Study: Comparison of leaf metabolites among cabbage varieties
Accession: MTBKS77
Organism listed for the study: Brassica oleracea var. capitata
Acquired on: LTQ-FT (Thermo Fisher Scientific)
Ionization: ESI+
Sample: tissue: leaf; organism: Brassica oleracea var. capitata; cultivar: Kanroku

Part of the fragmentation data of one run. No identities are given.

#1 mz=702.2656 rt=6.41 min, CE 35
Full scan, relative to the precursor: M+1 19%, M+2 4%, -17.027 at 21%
458.544 (100)

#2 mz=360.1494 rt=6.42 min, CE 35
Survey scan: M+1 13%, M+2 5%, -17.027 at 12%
324.885 (100); 342.651 (56); 288.844 (16); 324.011 (11); 306.939 (7); 162.873 (5);
180.112 (5); 198.065 (5); 145.009 (4)

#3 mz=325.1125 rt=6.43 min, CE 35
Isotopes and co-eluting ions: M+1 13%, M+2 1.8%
288.972 (100); 268.204 (42); 271.040 (31); 162.981 (20); 288.182 (17); 269.191 (17);
145.086 (15); 258.915 (13); 252.998 (10); 127.045 (9)

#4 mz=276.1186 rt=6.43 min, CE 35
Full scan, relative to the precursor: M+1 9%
147.134 (100); 130.102 (29)

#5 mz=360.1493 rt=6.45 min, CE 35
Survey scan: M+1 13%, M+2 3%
324.772 (100); 342.914 (47); 288.881 (12); 342.183 (10); 306.860 (10); 180.027 (6);
162.997 (5); 198.128 (4); 258.923 (4)

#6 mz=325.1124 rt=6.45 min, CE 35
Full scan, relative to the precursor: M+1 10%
288.859 (100); 270.935 (28); 162.983 (18); 268.190 (15); 258.813 (15); 144.987 (12);
127.089 (10); 269.245 (9); 307.001 (9); 253.124 (8)

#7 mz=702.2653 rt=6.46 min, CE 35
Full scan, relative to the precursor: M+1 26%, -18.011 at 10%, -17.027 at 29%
645.495 (100)

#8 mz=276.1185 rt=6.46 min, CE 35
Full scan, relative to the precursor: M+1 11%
147.114 (100); 130.062 (33)

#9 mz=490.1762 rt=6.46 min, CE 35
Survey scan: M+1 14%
148.116 (100); 310.147 (6)

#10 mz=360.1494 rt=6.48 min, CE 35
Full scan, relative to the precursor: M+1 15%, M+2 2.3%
324.790 (100); 342.841 (54); 289.061 (14); 306.700 (13); 342.112 (12); 323.889 (8);
180.134 (7); 198.037 (5); 162.904 (5); 127.117 (4)

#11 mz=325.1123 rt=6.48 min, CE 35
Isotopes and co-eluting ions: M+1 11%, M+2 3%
288.878 (100); 268.222 (40); 270.948 (32); 163.008 (23); 288.139 (18); 269.277 (17);
145.061 (14); 258.991 (13); 127.150 (13); 307.033 (8)

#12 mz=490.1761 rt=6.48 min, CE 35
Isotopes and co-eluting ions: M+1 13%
148.120 (100); 310.002 (4)

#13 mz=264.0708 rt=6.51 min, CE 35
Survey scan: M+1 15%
246.059 (100); 228.068 (20)

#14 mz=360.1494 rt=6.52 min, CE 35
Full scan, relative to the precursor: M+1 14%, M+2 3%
324.887 (100); 342.803 (52); 324.129 (19); 306.744 (13); 289.079 (13); 180.108 (8);
163.061 (7); 342.010 (6); 198.083 (6); 127.150 (4)

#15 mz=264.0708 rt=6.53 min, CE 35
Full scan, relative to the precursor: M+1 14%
246.034 (100); 228.140 (20)

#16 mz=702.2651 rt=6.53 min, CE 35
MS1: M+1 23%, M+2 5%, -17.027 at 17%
308.985 (100)

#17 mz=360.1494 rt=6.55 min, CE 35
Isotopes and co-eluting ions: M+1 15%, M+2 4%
324.902 (100); 342.673 (67); 324.221 (25); 289.047 (12); 306.920 (10); 180.098 (8);
198.126 (6); 162.874 (6); 276.721 (5); 127.084 (5)

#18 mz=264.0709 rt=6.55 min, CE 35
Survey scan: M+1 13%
246.013 (100); 228.057 (21)

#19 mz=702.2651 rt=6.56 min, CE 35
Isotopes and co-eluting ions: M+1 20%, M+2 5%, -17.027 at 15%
487.120 (100); 263.291 (72); 466.212 (59); 635.259 (38); 609.180 (37); 501.133 (25)

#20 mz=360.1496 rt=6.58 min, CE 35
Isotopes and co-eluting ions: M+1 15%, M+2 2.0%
324.782 (100); 342.946 (34); 342.186 (12); 288.965 (9); 306.937 (7); 180.140 (5);
198.131 (5); 163.102 (4); 127.094 (4)

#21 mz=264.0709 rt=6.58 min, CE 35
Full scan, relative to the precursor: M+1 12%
245.985 (100); 228.087 (22)

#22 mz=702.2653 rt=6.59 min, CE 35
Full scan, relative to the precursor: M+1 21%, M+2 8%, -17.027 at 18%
522.004 (100); 662.674 (80); 593.183 (56); 540.230 (35); 376.100 (28); 340.986 (16);
479.781 (16); 607.353 (12)

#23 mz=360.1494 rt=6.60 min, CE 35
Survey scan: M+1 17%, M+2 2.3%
324.841 (100); 342.736 (58); 289.026 (14); 306.668 (12); 324.052 (9); 180.043 (8);
198.088 (7); 163.072 (6); 276.785 (4); 145.111 (4)

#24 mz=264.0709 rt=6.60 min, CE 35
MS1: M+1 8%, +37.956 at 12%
246.051 (100); 228.017 (23)

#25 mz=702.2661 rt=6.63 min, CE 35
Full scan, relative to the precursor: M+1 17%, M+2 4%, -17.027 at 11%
540.053 (100); 522.153 (61); 479.763 (35); 685.193 (27); 503.399 (24); 234.146 (19);
265.207 (17); 641.145 (15); 419.676 (5)

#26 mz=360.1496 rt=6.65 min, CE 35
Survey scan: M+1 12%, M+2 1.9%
324.949 (100); 342.910 (52); 324.303 (27); 288.860 (15); 342.178 (13); 180.096 (10);
198.127 (7); 306.990 (7); 163.119 (5)

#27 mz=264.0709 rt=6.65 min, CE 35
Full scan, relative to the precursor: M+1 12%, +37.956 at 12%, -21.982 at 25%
245.975 (100); 228.025 (22); 200.054 (5)

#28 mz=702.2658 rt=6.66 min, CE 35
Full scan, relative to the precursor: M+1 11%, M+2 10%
539.962 (100); 480.007 (27); 361.089 (25); 653.606 (24); 604.279 (22); 685.636 (12);
419.950 (11); 582.166 (9); 522.090 (8)

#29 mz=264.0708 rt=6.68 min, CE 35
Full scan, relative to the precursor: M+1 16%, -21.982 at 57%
246.048 (100); 228.039 (28); 200.049 (7)

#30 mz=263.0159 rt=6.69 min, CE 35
245.024 (100); 227.043 (25); 134.143 (14); 228.115 (10); 185.054 (7); 217.034 (6);
203.135 (5)

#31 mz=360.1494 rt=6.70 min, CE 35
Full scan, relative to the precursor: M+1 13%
325.051 (100); 342.881 (67); 324.394 (47); 341.997 (16); 180.087 (14); 306.869 (14);
198.162 (11); 289.008 (9); 163.042 (8); 145.069 (6)

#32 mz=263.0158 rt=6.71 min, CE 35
245.106 (100); 227.028 (22); 228.097 (15); 185.220 (12); 217.104 (10); 148.085 (6);
246.130 (4); 199.126 (4)

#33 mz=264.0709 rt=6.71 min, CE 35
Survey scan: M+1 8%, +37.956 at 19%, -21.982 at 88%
246.058 (100); 228.125 (26); 200.070 (7)

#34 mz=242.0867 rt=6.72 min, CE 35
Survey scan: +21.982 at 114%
198.033 (100); 224.056 (63); 180.175 (41); 152.184 (20); 156.165 (19); 224.973 (17);
189.020 (8); 206.868 (7)

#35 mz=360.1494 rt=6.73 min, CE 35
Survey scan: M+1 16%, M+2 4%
324.750 (100); 342.903 (49); 288.920 (13); 342.228 (10); 306.743 (10); 198.077 (7);
180.216 (7); 162.895 (4)

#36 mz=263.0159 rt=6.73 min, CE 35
245.044 (100); 227.044 (23); 217.028 (11); 228.094 (10); 185.095 (6); 134.084 (6);
148.158 (5); 203.198 (5)

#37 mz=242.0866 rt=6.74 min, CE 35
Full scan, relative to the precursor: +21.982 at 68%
198.116 (100); 224.076 (65); 180.167 (42); 225.001 (25); 152.109 (21); 188.984 (8);
206.925 (8)

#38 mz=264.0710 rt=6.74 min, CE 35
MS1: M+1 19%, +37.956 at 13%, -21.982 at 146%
245.988 (100); 228.130 (35); 200.071 (17); 218.144 (10); 210.131 (6); 229.107 (6)

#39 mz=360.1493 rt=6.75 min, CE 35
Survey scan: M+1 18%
324.990 (100); 342.885 (51); 324.355 (35); 341.946 (13); 289.071 (9); 306.875 (9);
180.032 (8); 198.015 (8); 163.058 (5)

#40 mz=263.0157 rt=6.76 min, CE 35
245.047 (100); 227.090 (31); 217.164 (13); 185.107 (9); 228.073 (8); 129.093 (8);
203.115 (7); 209.198 (6); 148.181 (6)

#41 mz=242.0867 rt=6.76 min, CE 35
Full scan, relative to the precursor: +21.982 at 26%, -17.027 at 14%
198.104 (100); 224.023 (66); 180.178 (39); 225.008 (21); 156.184 (17); 189.097 (8);
207.103 (6)

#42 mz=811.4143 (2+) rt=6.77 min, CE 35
737.177 (100); 736.302 (63); 680.489 (47); 679.864 (32); 788.171 (26); 1164.509 (22);
1165.566 (17); 722.607 (17); 666.127 (16); 789.077 (8)

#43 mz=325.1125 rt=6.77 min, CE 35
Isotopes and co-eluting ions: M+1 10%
268.192 (100); 269.212 (26); 288.994 (9); 306.935 (6)

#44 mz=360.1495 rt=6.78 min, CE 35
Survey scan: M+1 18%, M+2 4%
324.901 (100); 342.915 (48); 324.227 (26); 136.040 (12); 180.067 (12); 289.091 (12);
342.168 (12); 198.086 (10); 306.972 (8); 163.103 (5)

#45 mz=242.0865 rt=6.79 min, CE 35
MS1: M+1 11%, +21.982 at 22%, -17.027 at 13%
198.111 (100); 224.038 (60); 180.140 (44); 224.968 (25); 152.178 (19); 156.190 (16);
189.020 (7); 207.082 (4)

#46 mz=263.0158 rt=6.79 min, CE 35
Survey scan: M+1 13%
245.126 (100); 227.098 (35); 217.154 (33); 147.126 (22); 228.077 (19); 203.027 (7);
199.142 (6); 148.142 (6); 134.144 (4)

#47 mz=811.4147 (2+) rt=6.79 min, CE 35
736.597 (100); 680.051 (49); 737.436 (19); 788.085 (18); 1164.584 (15); 722.596 (14);
666.059 (14); 793.412 (12); 680.963 (11); 1165.604 (10)

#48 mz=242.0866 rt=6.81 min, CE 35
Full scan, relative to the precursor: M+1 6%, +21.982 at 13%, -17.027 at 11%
198.097 (100); 224.018 (81); 180.090 (47); 224.934 (30); 156.152 (19); 152.161 (19);
206.786 (12); 188.939 (10)

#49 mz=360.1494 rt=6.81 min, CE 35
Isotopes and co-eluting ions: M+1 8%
324.918 (100); 136.111 (52); 342.769 (51); 119.127 (27); 324.215 (25); 288.831 (18);
197.959 (15); 306.736 (10); 180.175 (7); 341.938 (7)

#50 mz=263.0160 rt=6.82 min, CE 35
245.027 (100); 217.125 (46); 227.097 (39); 228.026 (18); 134.156 (8); 210.109 (7);
199.084 (5); 203.144 (5)

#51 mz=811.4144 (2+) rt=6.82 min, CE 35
736.416 (100); 737.053 (91); 680.078 (90); 788.091 (32); 666.103 (25); 1164.508 (25);
722.725 (23); 1165.540 (19); 793.629 (14); 1065.496 (12)

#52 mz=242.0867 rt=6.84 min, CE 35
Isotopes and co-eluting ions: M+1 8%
224.045 (100); 198.205 (79); 224.953 (37); 180.096 (36); 152.081 (18); 156.135 (15);
110.121 (15); 189.011 (13); 206.957 (11)

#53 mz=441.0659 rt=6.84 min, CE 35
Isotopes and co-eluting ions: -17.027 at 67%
312.088 (100); 423.188 (59); 423.967 (32); 343.848 (25); 179.062 (7); 320.841 (5);
298.253 (5)

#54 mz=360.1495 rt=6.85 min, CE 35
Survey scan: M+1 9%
324.941 (100); 136.059 (59); 119.123 (24); 343.089 (23); 342.214 (23); 198.010 (10);
289.033 (8); 306.772 (7); 323.836 (5); 180.021 (4)

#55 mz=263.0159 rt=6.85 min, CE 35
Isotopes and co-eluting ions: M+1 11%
245.009 (100); 217.101 (44); 227.049 (37); 228.139 (28); 199.219 (8); 148.186 (7);
134.094 (5); 200.154 (4); 209.135 (4); 246.232 (4)

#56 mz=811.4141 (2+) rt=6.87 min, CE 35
736.649 (100); 680.102 (49); 737.472 (24); 788.254 (17); 1165.573 (14); 1164.557 (13);
722.714 (13); 666.047 (10); 680.975 (10); 793.548 (7)

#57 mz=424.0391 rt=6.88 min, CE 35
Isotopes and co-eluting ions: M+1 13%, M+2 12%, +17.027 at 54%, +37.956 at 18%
340.980 (100); 343.671 (60); 359.369 (40); 337.115 (25); 250.096 (24); 322.212 (20)

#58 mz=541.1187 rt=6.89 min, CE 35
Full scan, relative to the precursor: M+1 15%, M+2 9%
460.527 (100); 343.819 (93); 339.164 (31); 459.296 (19); 419.993 (13); 461.237 (13);
424.087 (10); 322.157 (8); 422.907 (4)

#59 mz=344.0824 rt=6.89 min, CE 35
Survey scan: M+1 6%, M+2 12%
181.995 (100); 118.142 (28); 150.140 (15); 311.075 (14); 132.115 (9); 326.059 (7)

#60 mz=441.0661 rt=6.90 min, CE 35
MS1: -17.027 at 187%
423.195 (100); 348.183 (26); 367.903 (14); 307.276 (12); 424.321 (11); 153.149 (11);
264.749 (10)

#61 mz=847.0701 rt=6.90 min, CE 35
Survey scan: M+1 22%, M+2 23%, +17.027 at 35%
500.786 (100); 654.529 (93); 745.735 (54); 716.580 (50); 680.432 (48); 768.945 (42);
729.192 (36); 829.558 (27); 422.915 (22); 561.051 (21)

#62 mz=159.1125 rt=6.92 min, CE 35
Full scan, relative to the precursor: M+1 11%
141.013 (100); 142.185 (16); 127.145 (13); 131.016 (9); 113.118 (6); 117.146 (5)

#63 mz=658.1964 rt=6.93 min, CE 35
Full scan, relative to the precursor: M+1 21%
249.234 (100); 241.081 (98); 397.963 (88); 255.047 (47); 640.112 (33); 446.966 (32);
496.152 (29); 434.231 (25)

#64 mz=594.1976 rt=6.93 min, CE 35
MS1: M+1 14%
382.192 (100); 381.328 (79); 396.424 (53); 549.056 (31); 414.028 (29); 351.870 (20);
333.065 (18); 479.114 (18); 432.067 (16); 429.080 (16)

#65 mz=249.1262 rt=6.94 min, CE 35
118.110 (100)

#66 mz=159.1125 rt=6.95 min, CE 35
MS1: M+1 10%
141.133 (100); 142.131 (10); 127.104 (6)

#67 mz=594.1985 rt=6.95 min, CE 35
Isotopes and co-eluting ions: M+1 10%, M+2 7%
381.236 (100); 414.065 (74); 548.796 (67); 347.084 (65); 477.177 (54); 549.867 (50);
352.149 (48); 462.251 (37); 382.173 (35); 333.910 (34)

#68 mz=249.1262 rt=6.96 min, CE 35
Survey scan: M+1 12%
118.153 (100)

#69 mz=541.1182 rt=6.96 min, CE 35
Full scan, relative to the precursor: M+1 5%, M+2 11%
339.121 (100); 343.923 (84); 523.057 (56); 460.739 (40); 379.360 (25); 361.201 (21);
423.695 (18); 243.031 (17); 412.142 (17); 182.027 (16)

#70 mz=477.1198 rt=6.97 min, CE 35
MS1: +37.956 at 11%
315.023 (100); 359.880 (76); 458.917 (74); 397.267 (53); 300.985 (41); 379.097 (35);
355.884 (33); 280.051 (30); 460.270 (28); 234.918 (26)

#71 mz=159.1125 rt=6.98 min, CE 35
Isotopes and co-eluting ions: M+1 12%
141.061 (100); 142.117 (9); 131.127 (7)

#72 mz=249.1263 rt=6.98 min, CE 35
118.123 (100); 173.025 (8)

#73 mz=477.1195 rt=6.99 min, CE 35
396.369 (100); 359.982 (91); 397.096 (78); 279.862 (70); 459.211 (65); 301.030 (62);
356.004 (55); 468.033 (38); 359.050 (35); 163.895 (28)

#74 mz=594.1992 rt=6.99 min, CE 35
548.959 (100); 381.234 (83); 413.973 (69); 349.240 (63); 346.772 (51); 382.055 (47);
333.141 (42); 351.990 (40); 514.127 (30); 538.134 (30)

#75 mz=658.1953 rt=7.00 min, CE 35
477.877 (100); 467.283 (10); 195.122 (7); 466.332 (6); 483.285 (6); 625.438 (6);
448.177 (5); 482.352 (5); 438.167 (4)

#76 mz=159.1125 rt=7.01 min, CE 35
141.044 (100); 131.159 (9); 142.099 (9); 127.130 (5); 117.151 (5)

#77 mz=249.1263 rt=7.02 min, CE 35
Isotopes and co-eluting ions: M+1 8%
118.152 (100); 173.025 (22); 115.086 (7)

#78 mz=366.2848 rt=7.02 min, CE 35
248.992 (100)

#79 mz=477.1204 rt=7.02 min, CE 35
397.166 (100); 301.125 (78); 441.162 (51); 396.475 (50); 459.115 (44); 315.094 (41);
360.025 (39); 258.999 (37); 460.076 (33); 261.969 (33)

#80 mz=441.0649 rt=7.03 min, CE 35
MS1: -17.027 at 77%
377.146 (100); 306.983 (81); 312.117 (67); 343.913 (47); 423.903 (39); 423.213 (29);
302.204 (23); 395.217 (10); 215.197 (9); 327.393 (9)

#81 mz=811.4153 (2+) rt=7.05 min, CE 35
736.636 (100); 680.461 (31); 679.837 (28); 737.461 (24); 1164.528 (18); 788.053 (16);
722.677 (16); 1165.528 (13); 666.122 (13); 1221.750 (8)

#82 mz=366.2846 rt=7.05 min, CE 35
249.029 (100); 173.012 (8)

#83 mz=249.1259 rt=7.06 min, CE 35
173.093 (100); 115.061 (36); 117.088 (15); 231.111 (14); 175.115 (6); 101.104 (6)

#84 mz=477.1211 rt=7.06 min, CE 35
396.791 (100); 359.951 (73); 459.123 (69); 301.145 (53); 319.288 (53); 462.400 (30);
314.937 (27); 468.359 (24); 184.157 (22); 442.127 (22)

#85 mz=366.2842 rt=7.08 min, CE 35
249.025 (100); 173.154 (7); 203.056 (4)

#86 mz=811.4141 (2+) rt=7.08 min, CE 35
736.621 (100); 680.055 (49); 737.455 (21); 788.077 (18); 1164.505 (17); 1165.571 (10);
680.960 (10); 666.478 (10); 793.262 (10); 723.155 (8)

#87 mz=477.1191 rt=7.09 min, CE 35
301.201 (100); 342.909 (46); 396.894 (26); 378.873 (24); 459.313 (15); 396.243 (15);
226.231 (13); 431.140 (12); 259.276 (12); 325.265 (11)

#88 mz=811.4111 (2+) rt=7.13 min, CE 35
737.006 (100); 680.185 (53); 736.337 (43); 1165.506 (20); 788.559 (15); 680.960 (14);
666.166 (14); 722.668 (12); 1164.479 (11); 801.755 (8)

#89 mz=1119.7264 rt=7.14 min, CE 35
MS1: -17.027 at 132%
1051.474 (100)

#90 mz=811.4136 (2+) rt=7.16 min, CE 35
737.003 (100); 680.126 (63); 736.297 (59); 788.206 (26); 1164.582 (21); 666.135 (16);
722.704 (16); 1165.595 (15); 680.952 (12); 793.222 (9)

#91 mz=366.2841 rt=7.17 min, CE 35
249.115 (100); 237.184 (5); 172.912 (4)

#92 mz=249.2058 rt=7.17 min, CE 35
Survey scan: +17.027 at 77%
172.965 (100); 115.149 (25); 117.073 (14); 230.970 (9); 175.017 (5)

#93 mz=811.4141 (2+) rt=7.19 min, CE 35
736.595 (100); 680.502 (33); 737.565 (22); 679.786 (21); 788.177 (20); 1164.570 (16);
722.682 (14); 1165.606 (12); 666.138 (11); 1221.603 (7)

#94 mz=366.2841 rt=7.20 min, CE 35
248.993 (100); 237.109 (8); 204.179 (6); 203.088 (4)

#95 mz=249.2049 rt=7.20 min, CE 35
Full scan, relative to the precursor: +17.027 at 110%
172.973 (100); 115.158 (27); 117.112 (15); 231.003 (12); 175.012 (6)

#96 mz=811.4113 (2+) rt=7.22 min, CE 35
737.102 (100); 680.185 (48); 736.309 (27); 1165.599 (18); 788.223 (14); 666.248 (14);
793.715 (12); 680.991 (12); 722.780 (11); 1164.519 (11)

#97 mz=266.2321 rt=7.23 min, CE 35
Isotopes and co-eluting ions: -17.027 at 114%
238.037 (100); 201.980 (85); 250.993 (25); 248.058 (21); 236.232 (12); 203.097 (12);
195.079 (11); 174.131 (10); 167.036 (9); 165.981 (8)

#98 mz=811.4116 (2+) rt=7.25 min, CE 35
736.826 (100); 680.540 (29); 679.921 (16); 788.264 (13); 1165.533 (12); 723.026 (9);
666.492 (8); 1164.488 (7); 794.027 (7); 1166.693 (6)

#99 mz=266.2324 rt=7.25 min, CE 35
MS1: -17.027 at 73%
238.005 (100); 202.084 (55); 249.106 (30); 248.160 (19); 250.975 (17); 166.093 (14);
239.103 (9); 236.135 (7); 250.070 (6); 173.975 (5)

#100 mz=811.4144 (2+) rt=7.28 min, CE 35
736.640 (100); 680.498 (30); 679.786 (26); 737.474 (25); 788.197 (19); 666.157 (14);
1165.538 (13); 1164.537 (13); 722.659 (10); 801.965 (8)
